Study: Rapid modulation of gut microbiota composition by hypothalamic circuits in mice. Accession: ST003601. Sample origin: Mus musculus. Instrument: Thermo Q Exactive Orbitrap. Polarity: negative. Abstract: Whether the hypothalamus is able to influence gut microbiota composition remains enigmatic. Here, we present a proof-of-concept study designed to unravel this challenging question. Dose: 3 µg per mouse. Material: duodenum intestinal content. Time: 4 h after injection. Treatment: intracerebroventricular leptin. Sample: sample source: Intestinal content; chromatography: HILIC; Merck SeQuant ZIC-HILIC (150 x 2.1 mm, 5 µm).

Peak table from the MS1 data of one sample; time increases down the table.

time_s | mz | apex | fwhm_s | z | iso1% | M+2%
1825 | 182.924 | 6.7e4 | 29 | - | - | -
1825 | 211.098 | 3.7e4 | 29 | - | - | -
1825 | 185.083 | 3.3e4 | 174 | - | - | -
1825 | 122.977 | 2.9e4 | 64 | - | - | -
1828 | 125.930 | 3.4e5 | 206 | - | - | -
1828 | 229.010 | 9.4e4 | 293 | - | - | -
1828 | 255.088 | 7.7e4 | 141 | - | - | -
1828 | 112.992 | 7.1e4 | 19 | - | - | -
1828 | 154.920 | 2.7e4 | 106 | - | - | -
1828 | 171.833 | 2.6e4 | 71 | - | - | -
1828 | 224.042 | 2.4e4 | 26 | - | - | -
1828 | 226.120 | 2.4e4 | 35 | - | - | -
1831 | 82.972 | 4.9e5 | 35 | - | - | -
1831 | 182.973 | 4.9e4 | 26 | - | - | -
1831 | 90.988 | 3.7e4 | 93 | - | - | -
1834 | 66.010 | 4.0e5 | 42 | - | - | -
1834 | 91.027 | 1.2e5 | 29 | - | - | -
1834 | 115.005 | 9.6e4 | 250 | - | - | -
1834 | 137.000 | 5.7e4 | 29 | - | - | -
1834 | 128.930 | 2.5e4 | 42 | - | - | -
1838 | 201.078 | 3.3e4 | 216 | - | - | -
1838 | 199.038 | 3.3e4 | 45 | - | - | -
1838 | 182.010 | 3.0e4 | 74 | - | - | -
1841 | 91.014 | 5.6e4 | 32 | - | - | -
1841 | 120.929 | 2.9e4 | 61 | - | - | -
1841 | 332.916 | 2.8e4 | 26 | - | - | -
1841 | 133.993 | 2.4e4 | 32 | - | - | -
1844 | 251.838 | 3.6e4 | 55 | - | - | -
1844 | 150.032 | 2.9e4 | 119 | - | - | -
1847 | 91.002 | 6.4e5 | 64 | - | - | -
1847 | 119.987 | 3.1e4 | 55 | - | - | -
1847 | 94.017 | 2.8e4 | 68 | - | - | -
1847 | 151.052 | 2.3e4 | 29 | - | - | -
1851 | 145.016 | 2.3e4 | 77 | - | - | -
1854 | 90.981 | 1.6e5 | 64 | - | - | -
1854 | 183.005 | 1.1e5 | 19 | - | - | -
1854 | 137.000 | 4.1e4 | 16 | - | - | -
1854 | 148.030 | 3.0e4 | 19 | - | - | -
1854 | 101.982 | 2.9e4 | 94 | - | - | -
1854 | 185.057 | 2.4e4 | 68 | - | - | -
